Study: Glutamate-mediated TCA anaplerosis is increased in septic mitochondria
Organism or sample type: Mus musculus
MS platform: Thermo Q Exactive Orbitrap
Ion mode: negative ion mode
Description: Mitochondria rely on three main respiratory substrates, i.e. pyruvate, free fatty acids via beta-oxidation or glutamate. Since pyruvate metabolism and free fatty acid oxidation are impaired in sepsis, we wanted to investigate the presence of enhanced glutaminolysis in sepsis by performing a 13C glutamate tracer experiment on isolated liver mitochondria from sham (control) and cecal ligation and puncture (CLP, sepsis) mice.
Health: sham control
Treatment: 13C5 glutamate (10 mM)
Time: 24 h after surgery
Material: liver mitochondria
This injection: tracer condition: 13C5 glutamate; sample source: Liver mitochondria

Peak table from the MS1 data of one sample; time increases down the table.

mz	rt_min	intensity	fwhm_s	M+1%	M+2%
548.286	3.96	2.4e5	29	-	-
208.098	3.96	1.9e5	16	-	-
439.120	3.97	4.4e6	37	-	-
546.290	3.97	2.6e6	30	-	-
419.143	3.97	6.8e5	26	-	-
159.103	3.97	6.1e5	8	-	-
212.065	3.97	3.0e5	28	-	-
208.474	3.97	2.0e5	12	-	-
419.134	3.98	3.7e6	30	16	3
209.066	3.98	3.1e6	14	-	-
210.072	3.98	1.4e6	32	-	-
207.659	3.98	2.0e5	18	-	-
307.991	3.99	4.5e5	33	15	-
80.965	3.99	1.9e5	5	-	-
440.124	4.00	6.9e5	37	14	14
238.040	4.00	2.0e5	14	-	-
206.050	4.01	8.4e5	8	-	-
208.943	4.01	5.1e5	3	-	-
441.116	4.01	4.2e5	36	22	-
81.953	4.01	3.1e5	10	-	-
209.072	4.02	1.0e6	6	10	45
547.294	4.02	6.3e5	28	-	-
121.030	4.02	6.1e5	10	-	-
93.972	4.02	5.3e5	4	-	-
222.045	4.03	5.2e5	26	-	-
156.013	4.04	7.8e5	11	9	-
157.124	4.04	2.9e5	236	-	-
208.075	4.05	1.2e6	9	21	-
208.078	4.05	7.7e5	5	-	-
127.015	4.06	6.0e5	14	-	-
207.194	4.06	6.0e5	19	-	-
208.942	4.06	5.0e5	6	-	-
209.074	4.06	4.8e5	15	-	-
148.041	4.07	1.0e6	12	-	-
417.127	4.07	3.7e5	14	-	-
208.060	4.09	4.6e6	2	-	-
156.103	4.09	1.1e6	9	-	-
101.024	4.09	6.1e5	18	-	-
115.040	4.09	3.2e5	27	-	-
87.045	4.10	8.8e5	5	-	-
134.047	4.12	5.3e5	2	-	-
103.040	4.13	5.2e5	3	-	-
140.108	4.14	7.9e5	11	-	-
89.025	4.14	5.2e5	28	-	-
207.986	4.14	4.4e5	14	-	-
208.044	4.14	2.6e5	9	-	-
208.056	4.14	8.6e5	7	-	-
114.056	4.14	6.1e5	25	-	-
208.051	4.14	3.4e5	3	-	-
93.973	4.14	2.9e5	6	-	-
121.030	4.15	6.7e5	5	-	-
208.039	4.15	2.3e5	3	-	-
366.055	4.16	2.0e5	39	-	-
89.025	4.17	3.5e5	2	-	-
208.943	4.17	2.3e5	3	-	-
94.030	4.20	6.6e5	6	-	-
670.173	4.21	3.9e5	12	26	-
618.347	4.21	3.2e5	12	-	-
578.280	4.21	2.0e5	8	22	-
114.056	4.22	5.8e5	5	-	-
426.193	4.22	4.1e5	9	-	-
208.051	4.23	2.0e5	3	-	-
290.069	4.24	3.2e6	11	10	-
360.136	4.24	3.5e5	29	10	-
467.220	4.25	2.7e5	8	21	-
151.063	4.26	4.3e6	4	-	-
276.053	4.26	7.5e5	11	8	-
133.052	4.26	7.2e5	4	-	-
372.072	4.26	3.5e5	8	16	-
187.109	4.27	4.1e5	19	-	-
141.017	4.28	3.7e6	8	-	-
217.120	4.28	1.3e6	11	12	-
401.131	4.31	3.8e5	26	-	-
133.052	4.32	1.5e6	4	-	-
127.002	4.32	8.5e5	27	-	-
223.021	4.32	2.8e5	18	-	-
382.118	4.33	6.6e5	23	-	-
208.061	4.33	4.5e5	7	-	-
115.040	4.33	3.9e5	90	-	-
201.125	4.33	3.0e5	30	10	-
404.100	4.33	2.0e5	18	-	-
217.004	4.34	1.1e6	33	7	-
159.103	4.34	1.1e6	87	-	-
201.026	4.34	3.7e5	37	-	-
116.929	4.34	3.0e5	104	-	-
141.017	4.38	4.6e6	25	-	-
127.015	4.38	1.0e6	85	-	-
121.030	4.38	9.1e5	75	-	-
122.025	4.38	8.0e5	86	-	-
99.009	4.38	2.6e5	14	-	-
255.048	4.41	5.5e5	26	-	-
267.099	4.41	4.7e5	13	14	-
133.052	4.45	3.3e6	8	-	-
148.041	4.57	1.1e6	80	-	-
258.147	4.61	1.2e6	27	12	-
94.030	4.61	8.5e5	120	-	-
369.079	4.61	5.4e5	92	-	-
106.070	4.62	2.3e6	12	-	-
99.009	4.62	2.5e5	13	-	-
146.025	4.63	4.7e5	97	-	-
140.108	4.68	1.1e6	47	-	-
151.060	4.68	3.1e5	12	-	-
213.079	4.69	9.1e5	285	-	-
493.180	4.72	5.2e5	60	-	-
218.140	4.75	2.3e5	113	-	-
99.009	4.80	2.3e5	14	-	-
106.070	4.81	3.1e6	10	-	-
233.066	4.83	7.6e5	98	-	-
499.168	4.84	3.2e5	86	-	-
106.070	4.85	3.3e6	4	-	-
141.017	4.85	2.8e6	13	-	-
106.070	4.90	3.6e6	5	-	-
249.031	4.90	2.2e5	99	-	-
521.150	4.91	3.0e5	85	-	-
156.013	4.93	8.7e5	146	7	-
140.108	4.97	1.2e6	3	-	-
87.045	4.97	9.8e5	90	-	-
114.056	4.97	8.1e5	117	-	-
249.092	4.97	8.0e5	14	-	-
308.126	4.97	3.3e5	9	14	-
156.103	4.98	1.5e6	65	-	-
208.065	5.04	3.4e6	27	-	-
219.081	5.04	4.4e5	29	-	-
262.087	5.04	2.0e5	20	-	-
214.071	5.05	3.5e5	254	-	-
267.099	5.05	2.6e5	17	-	-
237.089	5.10	2.9e5	14	14	-
281.115	5.15	6.8e5	17	13	-
251.104	5.15	4.5e5	17	13	-
231.136	5.16	4.3e6	18	11	1
405.188	5.17	2.1e5	17	-	-
187.109	5.22	2.5e6	17	10	-
140.108	5.32	1.2e6	28	-	-
202.128	5.32	5.6e5	16	4	-
102.976	5.32	5.2e5	17	-	-
151.065	5.32	4.3e5	4	-	-
99.009	5.36	2.4e5	64	-	-
217.120	5.37	1.8e6	13	-	-
101.025	5.37	6.8e5	87	5	-
301.131	5.38	1.9e5	18	17	-
258.147	5.39	1.2e6	14	-	-
181.010	5.41	2.6e5	50	-	-
221.025	5.41	2.1e5	44	-	-
218.123	5.41	2.0e5	12	-	-
150.060	5.44	3.5e6	40	-	-
153.067	5.44	7.8e5	41	-	-
121.030	5.44	7.5e5	3	-	-
119.035	5.44	2.1e5	13	-	-
151.060	5.50	7.3e5	11	-	-
208.065	5.52	1.6e6	3	-	-
140.108	5.57	1.3e6	9	-	-
122.025	5.57	7.1e5	2	-	-
153.067	5.58	9.2e5	15	-	-
164.072	5.59	4.2e6	3	12	-
147.045	5.61	2.4e5	5	15	-
87.045	5.63	1.1e6	4	-	-
103.040	5.63	8.8e5	106	-	-
208.085	5.64	1.5e6	9	3	-
140.108	5.64	1.3e6	6	-	-
156.103	5.64	1.3e6	33	-	-
203.068	5.64	1.3e6	9	7	-
127.015	5.64	8.7e5	16	-	-
208.065	5.65	1.4e6	5	-	-
87.045	5.69	1.0e6	6	-	-
121.030	5.69	7.7e5	12	-	-
159.103	5.70	9.7e5	8	-	-
89.025	5.70	6.3e5	95	-	-
205.110	5.70	2.1e5	46	-	-
173.045	5.73	2.6e6	99	-	-
244.131	5.73	1.3e6	13	-	-
208.065	5.73	1.4e6	5	-	-
148.041	5.73	7.5e5	18	-	-
189.052	5.73	4.2e5	7	-	-
347.097	5.75	1.6e6	91	-	-
132.030	5.75	2.5e5	30	-	-
101.025	5.77	6.3e5	13	-	-
140.108	5.78	1.3e6	3	-	-
127.015	5.78	7.7e5	2	-	-
231.136	5.80	1.3e6	11	11	-
133.050	5.80	1.9e5	9	-	-
187.109	5.81	2.1e5	11	-	-
75.009	5.82	8.7e5	9	-	-
89.025	5.82	6.0e5	6	-	-
159.103	5.83	9.3e5	5	-	-
148.041	5.86	7.0e5	4	-	-
341.089	5.86	2.5e5	84	-	-
217.084	5.89	3.6e6	8	8	1
203.068	5.89	3.5e6	6	7	1
140.108	5.89	1.5e6	8	-	-
156.103	5.89	1.5e6	24	-	-
215.141	5.89	1.2e6	16	-	-
222.100	5.89	9.8e5	8	4	-
151.060	5.89	8.0e5	7	-	-
122.025	5.89	6.9e5	21	-	-
159.078	5.89	2.4e5	7	-	-
153.067	5.90	1.1e6	9	-	-
89.025	5.90	5.6e5	3	-	-
121.030	5.93	7.7e5	5	-	-
322.188	5.93	4.4e5	112	18	-
140.108	5.95	1.4e6	3	-	-
103.040	5.95	6.3e5	10	-	-
122.025	5.95	5.4e5	3	-	-
89.025	5.96	5.8e5	14	-	-
148.041	6.01	6.1e5	3	-	-
140.108	6.02	1.3e6	3	-	-
132.049	6.03	2.1e6	7	-	-
135.057	6.05	6.0e5	3	-	-
157.091	6.05	7.8e5	7	-	-
238.095	6.05	5.1e5	7	-	-
233.079	6.07	9.3e5	9	-	-
87.045	6.08	1.3e6	20	-	-
219.063	6.08	1.2e6	7	8	-
151.606	6.08	4.7e5	6	15	-
760.343	6.08	2.1e5	6	-	-
305.138	6.09	3.3e5	6	-	-
152.060	6.10	2.7e6	9	5	-
911.407	6.10	2.2e6	5	14	-
758.839	6.10	7.1e5	5	22	-
107.067	6.10	5.8e5	6	-	-
134.049	6.10	5.6e5	10	-	-
682.805	6.10	2.6e5	6	-	-
151.316	6.10	2.4e5	6	-	-
606.270	6.10	2.2e5	3	-	-
105.066	6.11	2.1e6	6	-	-
835.374	6.11	1.6e6	5	13	-
146.046	6.11	1.3e6	5	6	-
302.130	6.11	1.2e6	7	-	-
75.009	6.11	9.2e5	4	-	-
149.056	6.11	8.1e5	7	-	-
834.873	6.11	7.1e5	4	25	-
455.204	6.11	3.6e5	5	-	-
88.059	6.11	2.9e5	7	-	-
758.337	6.11	2.3e5	6	-	-
102.056	6.11	2.3e5	8	-	-
85.030	6.11	2.2e5	134	-	-
134.057	6.11	2.2e5	7	-	-
759.341	6.12	2.2e6	5	-	-
134.036	6.12	1.4e6	8	-	-
607.274	6.12	1.2e6	5	-	-
683.307	6.12	9.2e5	4	-	-
152.067	6.12	9.2e5	9	-	-
89.043	6.12	4.2e5	6	-	-
986.937	6.12	4.0e5	3	156	-
910.403	6.12	3.4e5	4	150	-
104.054	6.12	3.2e5	6	-	-
131.046	6.12	1.9e5	6	-	-
151.066	6.13	3.8e6	9	-	-
151.067	6.13	2.2e6	7	-	-
150.523	6.13	4.6e5	9	28	-
151.069	6.14	6.4e5	6	-	-
151.082	6.14	5.0e5	5	-	-
150.524	6.14	4.9e5	6	22	-
167.058	6.14	2.9e5	8	-	-
103.040	6.15	7.4e5	7	-	-
151.605	6.15	4.3e5	5	-	-
274.105	6.16	1.1e6	10	14	-
140.108	6.20	1.4e6	2	-	-
89.025	6.21	5.2e5	3	-	-
246.074	6.21	3.2e5	10	-	-
278.115	6.22	2.5e5	15	-	-
156.103	6.23	1.4e6	3	-	-
102.038	6.29	4.3e5	41	-	-
260.089	6.30	3.4e6	11	10	1
151.066	6.30	8.4e5	6	-	-
148.041	6.30	7.1e5	125	-	-
160.117	6.31	6.8e5	29	5	-
102.976	6.31	3.2e5	13	-	-
341.089	6.31	3.0e5	15	-	-
121.033	6.31	2.6e5	34	-	-
119.035	6.31	2.3e5	9	-	-
324.112	6.32	7.5e5	19	-	-
203.068	6.32	4.5e5	9	9	-
185.057	6.32	3.9e5	9	-	-
205.110	6.32	2.9e5	31	-	-
434.142	6.34	2.8e5	11	16	-
499.168	6.35	4.4e5	11	-	-
543.132	6.35	2.1e5	14	-	-
347.097	6.36	2.6e6	14	-	-
341.080	6.36	4.6e5	20	-	-
521.150	6.36	4.2e5	13	-	-
119.035	6.36	2.7e5	8	-	-
346.094	6.36	1.9e5	13	-	-
141.017	6.37	3.8e6	5	-	-
208.065	6.37	1.6e6	10	-	-
369.079	6.37	8.1e5	15	-	-
229.084	6.37	5.6e5	8	10	-
215.141	6.37	3.8e5	15	10	-
493.180	6.37	2.9e5	16	15	-
363.062	6.38	2.6e5	15	-	-
243.099	6.43	5.2e5	9	12	-
167.021	6.44	2.9e5	9	-	-
132.030	6.45	3.5e6	3	-	-
209.022	6.46	2.2e5	36	-	-
233.079	6.47	4.2e6	9	10	1
172.042	6.47	2.5e5	43	-	-
277.093	6.49	2.8e5	57	-	-
219.051	6.49	2.6e5	38	-	-
88.041	6.52	3.0e5	20	-	-
114.020	6.52	2.8e5	159	-	-
137.041	6.52	2.0e5	20	-	-
113.025	6.52	2.0e5	9	-	-
136.044	6.53	8.3e5	19	-	-
328.065	6.53	3.3e5	20	-	-
306.083	6.54	1.2e6	21	4	-
252.111	6.57	3.3e6	9	5	1
247.094	6.58	4.2e6	9	10	1
274.105	6.59	1.3e6	11	10	-
296.087	6.59	2.2e5	12	-	-
269.076	6.59	2.1e5	12	-	-
119.035	6.60	3.4e5	12	-	-
132.031	6.63	3.9e6	10	-	-
236.016	6.63	3.0e5	22	-	-
241.033	6.64	2.3e5	57	-	-
214.034	6.64	2.2e5	20	-	-
208.065	6.65	2.3e6	32	6	3
171.042	6.66	2.3e5	15	-	-
211.034	6.67	2.3e5	16	-	-
233.066	6.70	1.9e6	67	-	-
255.048	6.70	1.9e6	101	-	-
249.031	6.70	5.0e5	62	-	-
98.061	6.70	2.2e5	155	-	-
156.103	6.71	1.6e6	151	-	-
337.052	6.72	2.6e5	107	-	-
119.035	6.75	3.7e5	4	-	-
217.084	6.77	2.1e6	10	8	-
272.162	6.77	4.9e5	18	-	-
239.066	6.78	8.1e5	10	8	-
199.073	6.78	3.0e5	10	-	-
219.063	6.78	2.3e5	15	-	-
201.052	6.80	2.5e5	13	-	-
119.035	6.81	3.0e5	5	-	-
241.045	6.82	2.7e5	16	-	-
140.108	6.86	1.9e6	156	-	-
333.108	6.88	3.5e5	13	15	-
119.035	6.91	3.0e5	2	-	-
119.035	6.97	4.2e5	4	-	-
154.012	6.98	1.1e6	39	-	-
132.067	6.98	2.4e5	124	-	-
231.136	6.99	2.4e5	110	-	-
280.177	7.00	3.1e5	114	-	-
279.136	7.01	2.0e6	15	15	-
333.060	7.01	2.0e5	30	-	-
247.094	7.05	2.3e6	10	10	-
119.035	7.05	3.8e5	6	-	-
269.076	7.06	6.7e5	10	8	-
260.090	7.07	3.8e5	17	10	-
292.131	7.08	2.3e6	13	14	-
242.079	7.09	2.8e5	17	-	-
322.188	7.10	6.1e5	132	-	-
282.072	7.10	2.2e5	17	-	-
133.052	7.14	2.4e6	51	-	-
221.094	7.15	1.7e6	13	12	-
119.035	7.16	4.0e5	7	-	-
247.113	7.18	3.9e6	14	11	4
329.116	7.18	2.9e5	16	14	-
119.035	7.23	3.4e5	3	-	-
202.988	7.23	2.9e5	112	-	-
185.057	7.29	3.7e5	19	-	-
203.068	7.29	2.9e5	16	-	-
225.050	7.30	5.2e5	16	-	-
127.015	7.34	1.8e6	72	-	-
119.035	7.35	4.4e5	13	-	-
262.167	7.40	5.6e5	144	-	-
313.145	7.42	3.0e5	9	-	-
168.067	7.43	2.4e5	102	-	-
209.005	7.49	2.4e5	111	-	-
233.097	7.50	1.0e6	12	-	-
119.035	7.50	4.2e5	3	-	-
155.119	7.50	3.3e5	12	-	-
255.061	7.57	5.1e5	15	-	-
233.079	7.58	3.6e5	20	-	-
127.002	7.61	1.7e6	122	-	-
215.068	7.61	2.6e5	18	-	-
119.035	7.63	4.0e5	8	-	-
85.030	7.63	3.2e5	377	-	-
113.025	7.63	2.2e5	134	-	-
127.015	7.69	1.8e6	14	-	-
299.007	7.69	7.1e5	53	-	-
119.035	7.69	4.8e5	3	-	-
119.035	7.74	4.6e5	5	-	-
195.052	7.80	3.6e5	38	-	-
283.029	7.81	6.6e5	94	-	-
325.018	7.81	2.3e5	86	-	-
291.008	7.81	2.3e5	97	-	-
317.113	7.88	1.6e6	11	15	-
399.116	7.89	3.0e5	12	17	-
134.048	7.90	3.6e6	20	-	-
119.035	7.90	4.7e5	14	-	-
179.057	7.90	2.8e5	37	-	-
222.097	7.95	1.2e6	10	5	-
134.047	7.96	4.3e6	4	-	-
303.097	7.97	1.2e6	10	13	-
317.126	7.97	2.4e5	7	-	-
385.100	7.97	2.0e5	10	-	-
299.138	7.98	3.3e5	6	-	-
333.108	7.99	8.0e5	10	17	-
451.269	8.00	3.7e5	8	23	-
374.134	8.00	2.9e5	9	22	-
346.163	8.00	1.9e5	7	-	-
292.131	8.01	3.6e6	8	15	-
